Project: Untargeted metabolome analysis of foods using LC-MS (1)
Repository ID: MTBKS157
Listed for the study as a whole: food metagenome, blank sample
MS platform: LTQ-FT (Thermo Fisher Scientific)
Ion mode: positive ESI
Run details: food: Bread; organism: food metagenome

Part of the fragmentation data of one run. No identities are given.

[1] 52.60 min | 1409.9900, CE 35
1365.495:100 1336.946:15 1328.132:57 984.061:54 941.305:14 659.373:17 549.363:27 467.249:19 422.309:10

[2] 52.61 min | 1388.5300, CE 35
1371.102:32 1343.595:29 1215.778:40 1210.237:17 1186.723:12 1158.926:100 1149.382:16 1144.140:24 1063.292:82 1014.499:22 871.245:6 824.965:26 426.388:13

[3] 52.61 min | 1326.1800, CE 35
1307.554:21 1297.598:62 1264.055:25 1263.437:33 1245.787:100 1239.570:54 1220.489:18 1215.301:37 1175.449:25 1164.762:25 1037.383:44 923.474:23 730.750:17 628.302:16

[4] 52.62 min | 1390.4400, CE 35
1372.251:100 1371.531:33 1365.955:41 1361.860:5 1358.080:51 1354.053:46 1352.397:61 1329.759:64 1328.918:50 1316.562:10 1291.781:56 1280.731:56 1093.525:11 905.128:23

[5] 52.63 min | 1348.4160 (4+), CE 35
1999.632:34 1997.674:85 1994.140:29 1992.514:100 1991.856:20 1990.988:64 1990.133:16 1977.602:15 1972.799:18 1971.184:17 1969.839:83 1945.172:14 1938.783:31 1873.981:24

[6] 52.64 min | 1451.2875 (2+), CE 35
1992.521:100 1990.499:21 1981.248:9 1969.219:31 1965.333:7 1955.694:15 1945.935:6 1944.613:30 1925.002:5 1890.467:6 1873.843:9 1843.194:15 1495.425:6 1302.568:5

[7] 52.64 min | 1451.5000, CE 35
1435.413:39 1433.910:37 1425.901:95 1401.730:74 1386.410:49 1384.971:47 1376.549:20 1363.671:39 1308.535:100 1272.486:38 1169.608:31 794.405:21 783.135:22 624.470:37

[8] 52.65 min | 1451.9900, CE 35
1416.292:61 1405.161:12 1371.065:100 1363.138:8 1275.650:49 819.258:33 757.436:55 585.470:7 564.806:22 490.276:22

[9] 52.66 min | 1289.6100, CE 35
1273.304:68 1271.403:49 1270.771:100 1260.524:8 1250.801:58 1244.753:72 1242.553:48 1169.353:19 1018.161:22 972.205:9 963.568:33 936.037:12 354.817:19

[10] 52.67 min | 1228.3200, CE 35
1213.846:63 1210.488:53 1207.384:54 1181.055:15 1146.871:48 1145.276:21 1067.786:25 1057.622:79 934.660:100 873.504:12 823.633:42 761.319:35 642.687:21 483.573:18

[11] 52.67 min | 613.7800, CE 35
602.930:51 600.861:15 595.386:100 581.485:38 540.638:32 527.448:51 510.075:23 496.472:31 484.138:20 418.299:23 417.230:32 390.694:21 366.998:17 320.095:18

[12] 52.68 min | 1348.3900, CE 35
1325.368:100 1324.637:29 1294.154:13 1293.323:50 1270.513:26 1237.051:24 1230.890:15 1201.001:43 1149.833:26 1078.972:73 1053.048:31 972.516:40 926.105:26 651.068:13

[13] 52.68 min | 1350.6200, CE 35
1331.607:47 1319.651:100 1318.275:26 1316.302:57 1312.855:59 1287.964:39 1284.525:32 1279.022:55 1268.243:43 1255.558:40 1236.661:27 1224.170:24 1154.303:29 1087.957:29

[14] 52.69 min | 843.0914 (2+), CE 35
1191.290:26 1101.219:58 1036.197:26 931.153:33 896.092:32 845.949:28 824.428:40 823.324:100 804.923:41 795.733:31 788.392:42 751.697:24 667.817:31 588.521:61

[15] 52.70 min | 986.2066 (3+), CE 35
1998.620:33 1995.158:14 1980.468:100 1975.863:35 1972.528:72 1971.093:6 1969.666:10 1961.644:6 1958.199:7 1899.573:10 1354.666:4 1108.180:4 1020.323:3 909.656:5

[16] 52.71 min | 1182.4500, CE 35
1165.735:41 1164.459:10 1154.609:22 1136.727:15 1116.461:7 1103.455:100 1058.105:14 989.123:18 982.324:24 682.066:17 640.261:9 553.526:21

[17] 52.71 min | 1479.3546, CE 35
1463.108:31 1461.879:31 1451.412:38 1444.904:99 1354.650:24 1344.761:34 1336.817:39 1301.534:100 1264.874:27 1242.159:38 1228.815:50 1159.553:39 927.332:19 796.412:22

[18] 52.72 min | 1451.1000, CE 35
1433.024:100

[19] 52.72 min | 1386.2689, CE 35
1368.970:26 1365.004:32 1364.237:33 1357.834:25 1340.893:10 1326.590:100 1318.518:21 1300.708:10 1299.685:14 1229.457:28 1200.741:44 1168.859:29 587.455:19 442.225:13

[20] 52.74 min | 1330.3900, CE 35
1303.282:16 1122.335:75 1106.653:28 1037.886:93 1024.850:56 1013.669:100 577.059:27 544.609:20

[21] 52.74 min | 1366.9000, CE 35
1348.599:100 1340.561:41 1334.836:9 1295.083:6 1274.860:23 1252.173:42 1238.785:28 811.439:24 380.305:4

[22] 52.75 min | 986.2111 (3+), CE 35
1992.996:86 1977.338:14 1963.860:30 1963.108:24 1959.773:22 1948.215:91 1942.961:11 1937.189:21 1927.003:11 1921.390:24 1916.367:64 1911.449:20 1860.746:100 1857.102:20

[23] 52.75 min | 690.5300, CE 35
682.558:25 681.140:57 676.834:100 673.511:28 659.122:19 633.374:19 632.092:36 602.932:63 563.310:21 528.190:68 437.122:18 325.358:22 216.159:18 208.086:24

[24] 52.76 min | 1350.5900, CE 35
1332.802:100 1329.054:13 1317.125:22 1314.616:31 1225.675:26 1221.005:12 1173.332:83 1148.384:10 1144.120:16 1014.631:10 873.126:10 652.496:19 530.129:38 419.993:21

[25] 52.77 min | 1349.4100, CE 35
1327.157:37 1324.797:81 1320.334:96 1318.782:44 1289.072:85 1273.045:100 1271.015:39 1258.374:49 1243.939:49 1237.466:39 1235.762:56 1104.127:62 1098.717:49 797.550:31

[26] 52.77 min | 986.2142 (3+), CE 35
1998.691:88 1987.549:48 1986.500:46 1981.439:11 1978.131:32 1973.428:35 1964.937:8 1952.676:9 1948.472:56 1947.528:74 1940.019:100 1921.657:39 1914.330:12 1849.539:12

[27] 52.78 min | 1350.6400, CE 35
1331.688:46 1327.214:42 1318.334:36 1306.650:48 1295.976:45 1281.171:97 1277.824:42 1270.448:60 1263.647:100 1219.216:66 1216.631:37 1175.611:31 1067.290:79 846.231:37

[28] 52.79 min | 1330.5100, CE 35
1311.921:31 1299.974:66 1293.158:100 1280.569:90 1267.842:97 1017.008:18 971.308:8 949.253:19 877.172:30 816.683:15 789.084:36 586.232:14 533.340:11 502.839:10

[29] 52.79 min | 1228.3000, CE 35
1210.061:24 1204.245:63 1201.461:87 1200.184:34 1139.251:26 1107.411:40 915.587:27 871.398:10 839.912:55 770.949:100 765.417:47 561.894:16 425.856:29 337.936:35

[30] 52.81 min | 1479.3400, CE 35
1462.999:23 1460.788:25 1451.893:26 1397.477:37 1391.866:26 1354.433:32 1344.834:41 1336.829:25 1243.711:100 1237.678:34 1157.036:40 1152.815:30 1013.941:42 479.781:36

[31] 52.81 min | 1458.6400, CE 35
1380.216:52 1301.388:10 1237.750:100 1187.787:38 1143.758:15 998.658:62 993.008:23 750.424:11 600.084:28 589.254:11

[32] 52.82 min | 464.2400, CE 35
446.376:100 347.254:2 265.216:3 243.176:2 184.040:34

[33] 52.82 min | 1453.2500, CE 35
1413.167:14 1411.881:100 1408.606:7 1389.199:20 1357.902:11 1257.651:11 1151.211:42 1036.447:25 970.094:10 829.458:24 767.329:7 468.113:17

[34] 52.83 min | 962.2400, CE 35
944.146:100 915.887:31 883.631:30 834.150:47 725.049:82 626.578:32 621.554:51

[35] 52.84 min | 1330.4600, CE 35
1314.400:39 1305.922:100 1260.297:30 1251.739:95 1245.218:46 1236.234:57 1234.455:66 1163.760:43 1085.335:68 911.607:35 892.562:61 800.089:39 706.431:62 704.667:48

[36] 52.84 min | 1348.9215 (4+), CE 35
1998.231:23 1995.119:29 1988.574:34 1976.335:28 1968.525:20 1959.112:51 1954.338:28 1947.077:100 1945.774:24 1943.609:50 1931.125:30 1928.560:33 1897.538:97 1453.497:30

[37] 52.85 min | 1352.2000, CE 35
1341.984:26 1318.832:51 1301.281:40 1287.991:24 1284.693:41 1277.915:36 1270.797:30 1268.080:23 1244.690:100 1231.221:33 1199.462:33 1195.216:59 935.297:24 923.008:36

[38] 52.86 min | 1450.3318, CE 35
1423.736:48 1411.342:100 1382.525:72 1323.339:21 1206.440:49 1178.779:54 1138.475:27 921.766:61 806.879:16 795.447:14 778.487:26 529.198:35

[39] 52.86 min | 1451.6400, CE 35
1433.890:74 1428.968:79 1415.890:87 1410.179:70 1409.463:66 1355.740:33 1215.526:15 1166.211:100 1139.577:90 1121.542:31 772.005:12 478.022:88 446.758:20

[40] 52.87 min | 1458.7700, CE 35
1428.210:32 1407.668:12 1359.542:34 1258.846:18 1235.752:27 1152.379:47 1024.831:42 1018.053:100 910.934:12 663.302:7 416.919:44

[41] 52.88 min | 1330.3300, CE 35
1317.715:32 1311.689:15 1309.299:58 1306.622:100 1258.654:33 1240.970:19 1231.287:56 1129.607:56 1107.701:18 1058.674:22 1005.119:15 985.144:25 928.684:20 522.727:11

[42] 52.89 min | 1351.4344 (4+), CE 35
1995.923:19 1991.379:25 1988.391:100 1986.638:14 1984.151:32 1976.682:46 1966.729:12 1957.526:12 1943.078:24 1908.830:30 1887.480:40 1517.768:9 1278.377:10 1244.516:9

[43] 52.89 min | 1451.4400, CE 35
1437.109:91 1341.591:20 1328.734:21 1242.535:26 1199.354:13 1145.858:19 1105.345:100 1056.844:96 845.533:49 763.313:62 730.636:21

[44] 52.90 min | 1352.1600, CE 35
1326.682:27 1325.617:37 1319.233:36 1318.364:58 1310.923:49 1300.354:35 1283.426:37 1282.209:94 1278.262:37 1244.323:100 1230.967:44 1217.674:33 1150.982:28 993.659:29

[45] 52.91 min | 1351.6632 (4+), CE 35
1995.177:25 1994.462:25 1990.740:19 1983.439:100 1980.930:13 1963.719:37 1952.824:12 1949.629:18 1946.952:40 1897.563:13 1536.733:12 1494.277:11 1458.504:11 1323.742:11

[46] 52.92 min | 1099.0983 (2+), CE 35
1999.490:9 1995.224:35 1994.141:56 1983.774:22 1973.531:13 1971.439:24 1960.765:8 1956.790:40 1955.037:28 1948.020:8 1916.555:47 1907.302:8 1906.464:100 1833.413:12

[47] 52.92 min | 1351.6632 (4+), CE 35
1999.945:13 1981.978:36 1980.441:11 1971.476:11 1967.040:14 1959.847:22 1959.021:100 1935.769:10 1897.874:47 1832.076:13 1517.334:22 1493.861:17 1332.505:24 1311.220:12

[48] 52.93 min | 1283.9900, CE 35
1269.085:100 1266.949:22 1265.858:19 1253.492:82 1240.588:23 1199.329:19 1014.700:67 828.092:41 801.957:53 783.131:19 452.503:30

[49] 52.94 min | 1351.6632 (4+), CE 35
1997.934:23 1983.496:78 1982.033:46 1981.190:40 1975.570:40 1951.336:20 1935.327:38 1930.061:27 1922.029:100 1905.061:20 1893.279:42 1857.859:48 1517.721:23 1458.313:51

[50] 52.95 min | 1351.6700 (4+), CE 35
1993.733:10 1992.612:95 1986.709:100 1984.768:27 1971.076:67 1967.751:33 1954.239:18 1952.691:12 1945.183:32 1938.095:9 1917.662:18 1870.383:9 1867.635:9 1244.083:14

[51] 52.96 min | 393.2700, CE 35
375.286:100 357.310:25

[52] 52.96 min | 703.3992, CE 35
685.409:100 667.310:19 649.426:7 541.309:3 523.382:7 505.252:3 487.400:22 457.362:26 379.354:2

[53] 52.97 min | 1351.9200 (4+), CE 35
1994.933:100 1993.058:7 1986.150:44 1975.659:13 1973.756:8 1964.559:25 1954.992:9 1949.458:8 1930.363:17 1921.293:7 1896.649:14 1823.530:8 1514.857:8 1458.678:10

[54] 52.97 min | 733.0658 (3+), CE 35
1999.691:10 1997.552:100 1995.104:93 1990.589:49 1985.881:10 1978.858:14 1969.844:10 1964.057:17 1956.178:26 1954.055:12 1939.699:11 1911.050:13 1869.569:19 930.004:9

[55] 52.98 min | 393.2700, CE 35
375.316:100 357.280:22

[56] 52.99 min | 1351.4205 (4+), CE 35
1993.751:22 1992.580:11 1987.659:13 1983.645:7 1972.346:13 1960.868:14 1957.696:100 1953.953:9 1949.467:19 1936.738:14 1935.940:10 1894.402:8 1870.796:26 1843.739:9

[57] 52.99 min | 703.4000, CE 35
685.366:100 667.496:24 666.874:2 649.474:7 541.457:4 523.318:9 505.342:3 487.460:21 457.369:26

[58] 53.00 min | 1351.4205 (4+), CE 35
1986.250:14 1977.451:53 1963.098:100 1945.906:13 1941.666:15 1927.402:37 1912.627:50 1880.146:14 1860.101:14 1841.345:30 1839.536:43 1594.530:13 1514.919:15 1423.371:17

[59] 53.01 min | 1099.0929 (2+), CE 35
1999.959:8 1996.282:6 1985.641:10 1984.685:8 1973.741:18 1965.206:61 1956.155:31 1950.968:15 1947.997:7 1943.434:15 1928.337:84 1916.084:17 1884.010:100 1776.755:22

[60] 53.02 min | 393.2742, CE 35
375.339:100 357.287:19

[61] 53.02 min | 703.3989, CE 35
685.483:100 667.429:18 649.325:7 541.498:3 523.387:5 505.388:4 487.498:15 457.499:20 456.851:2

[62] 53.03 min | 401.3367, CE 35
384.355:29 383.403:100 366.390:40 365.404:61 348.337:14 267.291:4 241.277:3

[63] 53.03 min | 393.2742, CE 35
376.258:100 359.400:2 358.350:20

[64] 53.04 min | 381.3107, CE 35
372.263:5 364.259:6 363.431:100

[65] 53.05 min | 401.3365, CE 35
384.445:29 383.376:100 366.408:38 365.408:61 271.203:2 267.239:4 259.273:2 241.232:2

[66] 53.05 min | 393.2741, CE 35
376.298:100 358.285:24

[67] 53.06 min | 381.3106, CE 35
363.332:100 345.092:3

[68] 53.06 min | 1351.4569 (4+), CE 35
1999.051:7 1996.123:7 1992.437:100 1988.667:11 1980.029:2 1979.071:17 1954.853:4 1948.808:2 1944.722:16 1942.644:3 1934.736:2 1919.351:21 1903.741:8 1557.871:2

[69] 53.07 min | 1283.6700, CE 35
1265.633:10 1252.337:100 1110.135:87 947.529:10 880.217:34 830.726:33 786.131:18 766.034:67 765.152:80

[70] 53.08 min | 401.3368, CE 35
384.434:27 383.416:100 366.355:33 365.393:58 348.309:10 267.201:4 259.236:3

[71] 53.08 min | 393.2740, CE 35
376.224:100 358.253:26

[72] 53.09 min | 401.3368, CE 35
385.374:24 384.380:100 383.393:56 367.350:35 366.379:71 365.421:24 348.384:6 259.172:2

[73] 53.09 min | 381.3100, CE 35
364.388:5 363.288:100

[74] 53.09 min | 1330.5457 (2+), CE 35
1994.411:3 1993.601:2 1984.174:3 1981.302:3 1979.588:11 1977.329:15 1974.987:18 1968.740:36 1961.024:18 1948.471:4 1945.454:100 1935.960:20 1921.866:5 1895.434:2

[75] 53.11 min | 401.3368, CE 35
385.462:27 384.400:100 383.406:69 367.436:31 366.379:77 365.400:40 349.415:9 348.388:9 267.310:4 259.273:2 243.104:3 242.282:2 241.249:3

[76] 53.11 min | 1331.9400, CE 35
1314.823:100 1169.056:51 646.663:13 516.805:11

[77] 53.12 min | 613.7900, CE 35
604.621:95 601.335:89 599.479:100 596.539:51 595.473:91 594.269:65 586.501:76 577.165:41 567.443:67 550.720:50 539.528:59 496.538:65 321.093:40 301.060:38

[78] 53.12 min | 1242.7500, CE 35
1224.742:100 1194.476:22 1192.901:83 1097.231:54 1086.631:27 1026.512:27 925.754:72 783.705:55 650.597:54 603.353:91 515.332:76 494.417:28

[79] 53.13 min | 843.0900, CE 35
824.788:59 822.931:14 819.702:25 814.664:11 812.258:100 801.996:46 799.774:22 798.425:17 709.090:77 701.238:55 681.649:50 565.454:13 561.442:13 313.331:10

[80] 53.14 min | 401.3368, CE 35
385.376:19 384.374:100 383.418:93 367.443:32 366.402:75 365.446:55 349.416:12 348.395:15 272.255:2 271.332:2 268.232:2 267.208:5 259.284:3 241.306:3

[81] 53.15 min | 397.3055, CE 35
380.406:9 379.337:100 361.438:44 344.405:6 343.383:3 257.269:12 255.213:5 243.143:6

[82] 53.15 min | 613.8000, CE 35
605.860:48 603.662:59 595.162:100 581.624:62 569.342:25 523.132:40 499.530:23 486.754:28 451.434:23 440.178:26 409.032:29 365.217:50 230.106:22 194.088:31

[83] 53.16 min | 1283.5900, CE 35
1266.735:18 1265.748:34 1244.898:68 1239.832:100 1204.682:42 1198.190:64 1181.908:15 1174.348:7 1017.193:19 992.513:8 811.502:41 725.883:27 660.507:24

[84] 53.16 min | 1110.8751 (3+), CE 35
1999.996:100 1995.309:4 1994.166:13 1987.712:49 1979.185:7 1976.410:4 1971.527:6 1962.069:5 1958.100:19 1954.016:25 1911.059:10 1815.880:8 1811.198:7 1781.449:5

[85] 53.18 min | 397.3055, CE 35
379.438:100 361.324:49 343.353:4 279.232:3 257.189:13 255.209:3 243.217:7 239.190:11

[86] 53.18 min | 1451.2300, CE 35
1432.795:20 1398.891:19 1397.675:100 1375.182:45 1338.344:37 1306.724:23 1253.161:38 1169.836:17 1108.813:8 550.640:19

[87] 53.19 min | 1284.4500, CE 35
1270.380:100 1268.764:49 1266.626:31 1255.941:19 1214.471:44 1202.992:22 1198.499:39 1177.983:63 1162.801:30 1005.659:16 968.002:43 723.450:13 400.111:21 381.082:16

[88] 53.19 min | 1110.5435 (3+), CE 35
1998.447:31 1990.071:7 1987.401:59 1986.587:100 1982.464:15 1980.733:16 1975.586:9 1970.209:29 1965.573:11 1959.234:19 1949.747:18 1922.033:15 1882.926:10 1879.108:11

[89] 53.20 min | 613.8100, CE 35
600.992:72 596.852:56 595.421:100 589.625:62 586.892:88 578.197:50 569.396:50 553.160:49 526.945:54 466.392:59 418.073:54 417.331:59 385.194:50 355.246:49

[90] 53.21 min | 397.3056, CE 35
380.228:2 379.322:100 361.355:43 344.394:5 343.342:5 257.246:12 255.157:3 243.199:8 239.256:10 225.223:3

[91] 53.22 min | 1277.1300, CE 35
1258.490:77 1252.139:42 1233.310:29 1215.003:37 1213.807:73 1157.811:100 1061.470:15 1044.591:49 1030.265:14 1010.690:19 995.516:28 811.170:15 547.644:22 433.314:44
